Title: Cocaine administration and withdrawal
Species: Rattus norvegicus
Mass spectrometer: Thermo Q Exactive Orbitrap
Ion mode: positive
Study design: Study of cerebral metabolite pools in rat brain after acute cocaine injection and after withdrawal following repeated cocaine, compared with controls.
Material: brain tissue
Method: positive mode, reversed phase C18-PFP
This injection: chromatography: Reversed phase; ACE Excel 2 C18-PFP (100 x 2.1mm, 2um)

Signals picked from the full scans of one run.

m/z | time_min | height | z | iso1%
533.5 | 5.39 | 1.1e5 | - | -
245.2 | 5.39 | 8.9e4 | - | -
464.3 | 5.39 | 4.6e4 | - | -
517.4 | 5.39 | 3.1e4 | - | -
439.3 | 5.39 | 2.9e4 | - | -
518.4 | 5.39 | 2.7e4 | - | -
889.3 | 5.40 | 2.8e4 | - | -
904.2 | 5.41 | 4.6e4 | - | -
378.3 | 5.42 | 7.8e4 | - | -
368.3 | 5.42 | 5.7e4 | - | -
103.2 | 5.42 | 4.2e4 | - | -
195.1 | 5.42 | 3.4e4 | - | -
306.2 | 5.42 | 3.3e4 | - | -
282.5 | 5.42 | 3.1e4 | - | -
728.3 | 5.42 | 2.5e4 | - | -
315.0 | 5.42 | 2.5e4 | - | -
297.2 | 5.42 | 2.4e4 | - | -
494.4 | 5.42 | 8.9e4 | 1 | 36
302.1 | 5.42 | 4.8e4 | - | -
373.3 | 5.42 | 2.9e4 | - | -
304.1 | 5.42 | 2.8e4 | - | -
187.1 | 5.42 | 2.7e4 | - | -
374.3 | 5.42 | 2.7e4 | - | -
689.7 | 5.43 | 3.8e4 | - | -
474.3 | 5.43 | 3.1e4 | - | -
887.6 | 5.43 | 3.0e4 | - | -
432.4 | 5.43 | 2.9e4 | - | -
480.2 | 5.43 | 2.6e4 | - | -
527.3 | 5.43 | 2.5e4 | - | -
318.1 | 5.44 | 8.7e4 | 1 | 32
714.3 | 5.44 | 8.0e4 | 1 | 47
903.8 | 5.44 | 7.4e4 | - | -
167.1 | 5.44 | 7.3e4 | - | -
640.4 | 5.44 | 5.5e4 | 1 | 59
426.0 | 5.44 | 3.7e4 | - | -
719.5 | 5.44 | 3.7e4 | - | -
323.3 | 5.44 | 3.2e4 | - | -
239.2 | 5.44 | 3.1e4 | - | -
762.7 | 5.44 | 3.0e4 | - | -
718.4 | 5.44 | 2.8e4 | - | -
385.2 | 5.44 | 2.8e4 | - | -
645.5 | 5.44 | 2.6e4 | - | -
586.5 | 5.44 | 2.6e4 | - | -
489.5 | 5.44 | 2.5e4 | - | -
624.2 | 5.44 | 2.4e4 | - | -
811.5 | 5.44 | 2.4e4 | - | -
654.2 | 5.44 | 2.4e4 | 1 | 55
485.5 | 5.44 | 2.4e4 | - | -
165.0 | 5.44 | 8.6e4 | - | -
678.4 | 5.44 | 6.3e4 | 1 | 70
683.4 | 5.44 | 6.1e4 | 1 | 55
283.1 | 5.44 | 5.8e4 | 1 | 26
630.4 | 5.44 | 4.3e4 | 1 | 52
722.5 | 5.44 | 4.1e4 | 1 | 72
766.4 | 5.44 | 4.0e4 | 1 | 61
727.6 | 5.44 | 3.9e4 | - | -
771.6 | 5.44 | 3.7e4 | - | -
95.6 | 5.44 | 3.6e4 | - | -
674.4 | 5.44 | 3.5e4 | - | -
586.2 | 5.44 | 3.5e4 | 1 | 56
301.1 | 5.44 | 3.5e4 | - | -
234.1 | 5.44 | 2.8e4 | - | -
675.4 | 5.44 | 2.7e4 | - | -
553.6 | 5.44 | 2.4e4 | - | -
634.4 | 5.45 | 6.8e4 | 1 | 58
595.5 | 5.45 | 4.7e4 | - | -
544.3 | 5.45 | 4.6e4 | 1 | 52
443.6 | 5.45 | 4.5e4 | - | -
195.6 | 5.45 | 4.1e4 | - | -
639.6 | 5.45 | 3.9e4 | - | -
454.3 | 5.45 | 3.5e4 | - | -
546.4 | 5.46 | 9.2e4 | - | -
458.3 | 5.46 | 8.5e4 | - | -
590.4 | 5.46 | 7.8e4 | 1 | 55
551.5 | 5.46 | 6.4e4 | 1 | 50
547.4 | 5.46 | 5.5e4 | - | -
459.4 | 5.46 | 5.3e4 | - | -
415.3 | 5.46 | 5.0e4 | - | -
498.4 | 5.46 | 4.0e4 | - | -
366.2 | 5.46 | 3.8e4 | - | -
410.3 | 5.46 | 3.0e4 | - | -
322.2 | 5.46 | 2.8e4 | - | -
516.3 | 5.46 | 2.8e4 | - | -
667.3 | 5.46 | 2.5e4 | - | -
520.4 | 5.47 | 1.1e5 | - | -
463.4 | 5.47 | 7.7e4 | - | -
419.4 | 5.47 | 7.2e4 | 1 | 32
414.2 | 5.47 | 6.5e4 | - | -
542.4 | 5.47 | 5.1e4 | 1 | 52
557.6 | 5.47 | 2.7e4 | - | -
399.4 | 5.47 | 1.2e5 | 1 | 27
478.3 | 5.47 | 9.3e4 | 1 | 45
609.4 | 5.48 | 5.6e4 | - | -
273.2 | 5.48 | 5.1e4 | - | -
905.0 | 5.48 | 4.2e4 | 1 | 87
606.3 | 5.48 | 3.5e4 | - | -
584.2 | 5.48 | 2.9e4 | - | -
578.5 | 5.48 | 2.7e4 | - | -
621.3 | 5.48 | 2.6e4 | - | -
280.2 | 5.49 | 1.1e5 | - | -
264.2 | 5.49 | 1.0e5 | - | -
569.1 | 5.49 | 9.4e4 | 1 | 47
282.4 | 5.49 | 7.7e4 | - | -
265.0 | 5.49 | 6.4e4 | - | -
516.5 | 5.49 | 4.5e4 | - | -
589.6 | 5.49 | 3.6e4 | - | -
573.3 | 5.49 | 3.5e4 | - | -
511.8 | 5.49 | 3.5e4 | - | -
531.7 | 5.49 | 3.4e4 | - | -
620.4 | 5.49 | 2.8e4 | - | -
909.2 | 5.49 | 2.7e4 | - | -
607.3 | 5.49 | 1.2e5 | - | -
280.4 | 5.49 | 9.1e4 | - | -
566.2 | 5.49 | 5.8e4 | 1 | 59
469.5 | 5.49 | 4.8e4 | - | -
511.5 | 5.49 | 3.4e4 | - | -
563.4 | 5.49 | 2.9e4 | - | -
375.4 | 5.50 | 1.2e5 | - | -
353.3 | 5.50 | 4.1e4 | 1 | 37
482.4 | 5.50 | 2.8e4 | - | -
425.4 | 5.51 | 4.1e4 | - | -
164.3 | 5.51 | 3.4e4 | - | -
449.5 | 5.51 | 2.8e4 | - | -
438.3 | 5.51 | 2.5e4 | - | -
311.3 | 5.51 | 2.4e4 | - | -
473.5 | 5.51 | 2.4e4 | - | -
535.4 | 5.52 | 2.4e4 | - | -
664.4 | 5.53 | 5.2e4 | - | -
663.5 | 5.53 | 4.8e4 | - | -
665.5 | 5.53 | 3.6e4 | - | -
907.8 | 5.53 | 3.3e4 | - | -
256.4 | 5.53 | 3.1e4 | - | -
351.3 | 5.53 | 6.8e4 | 1 | 28
680.2 | 5.53 | 6.4e4 | 1 | 69
642.3 | 5.53 | 6.3e4 | 1 | 46
345.5 | 5.53 | 4.5e4 | - | -
329.3 | 5.53 | 3.8e4 | - | -
496.4 | 5.54 | 7.0e4 | - | -
420.2 | 5.54 | 3.8e4 | 1 | 44
614.3 | 5.54 | 3.1e4 | - | -
512.5 | 5.54 | 2.8e4 | - | -
602.3 | 5.54 | 2.6e4 | - | -
332.1 | 5.55 | 1.1e5 | - | -
292.2 | 5.55 | 4.4e4 | - | -
297.3 | 5.55 | 4.0e4 | - | -
336.3 | 5.55 | 3.3e4 | - | -
315.1 | 5.56 | 6.5e4 | - | -
330.1 | 5.56 | 6.1e4 | - | -
778.4 | 5.56 | 4.8e4 | 1 | 44
379.3 | 5.56 | 7.9e4 | 1 | 37
308.4 | 5.57 | 1.2e5 | - | -
502.5 | 5.57 | 7.1e4 | - | -
544.4 | 5.57 | 5.3e4 | - | -
679.2 | 5.57 | 4.6e4 | - | -
641.3 | 5.57 | 4.5e4 | - | -
357.3 | 5.57 | 3.7e4 | - | -
325.3 | 5.58 | 1.1e5 | - | -
316.2 | 5.58 | 9.3e4 | - | -
300.3 | 5.58 | 9.3e4 | - | -
677.8 | 5.58 | 7.7e4 | - | -
638.2 | 5.58 | 5.9e4 | 1 | 45
303.4 | 5.58 | 5.6e4 | - | -
301.2 | 5.58 | 5.4e4 | - | -
678.4 | 5.58 | 4.8e4 | - | -
326.3 | 5.58 | 4.5e4 | - | -
583.7 | 5.58 | 3.1e4 | - | -
377.4 | 5.58 | 8.3e4 | - | -
677.4 | 5.58 | 4.6e4 | - | -
355.3 | 5.58 | 3.8e4 | - | -
422.2 | 5.59 | 6.7e4 | 1 | 32
335.3 | 5.60 | 6.7e4 | - | -
333.2 | 5.60 | 5.1e4 | - | -
427.4 | 5.60 | 4.2e4 | 1 | 46
603.4 | 5.60 | 2.8e4 | - | -
88.2 | 5.60 | 2.5e4 | - | -
297.2 | 5.60 | 2.5e4 | - | -
95.5 | 5.60 | 2.5e4 | - | -
296.2 | 5.61 | 5.8e4 | - | -
256.9 | 5.61 | 3.9e4 | - | -
279.2 | 5.61 | 3.4e4 | - | -
271.2 | 5.61 | 2.9e4 | - | -
613.8 | 5.61 | 2.5e4 | - | -
521.7 | 5.62 | 3.1e4 | - | -
461.4 | 5.63 | 3.2e4 | - | -
888.6 | 5.63 | 3.0e4 | - | -
256.6 | 5.64 | 8.5e4 | - | -
456.3 | 5.64 | 5.2e4 | - | -
288.3 | 5.64 | 4.2e4 | - | -
457.4 | 5.64 | 3.7e4 | - | -
413.4 | 5.64 | 2.6e4 | - | -
85.2 | 5.64 | 2.4e4 | - | -
398.2 | 5.64 | 3.9e4 | - | -
203.1 | 5.64 | 3.3e4 | - | -
399.3 | 5.64 | 3.0e4 | - | -
403.3 | 5.64 | 2.9e4 | - | -
274.4 | 5.64 | 2.4e4 | - | -
346.1 | 5.65 | 6.8e4 | - | -
905.0 | 5.65 | 6.5e4 | - | -
562.6 | 5.65 | 4.2e4 | - | -
880.1 | 5.65 | 4.1e4 | - | -
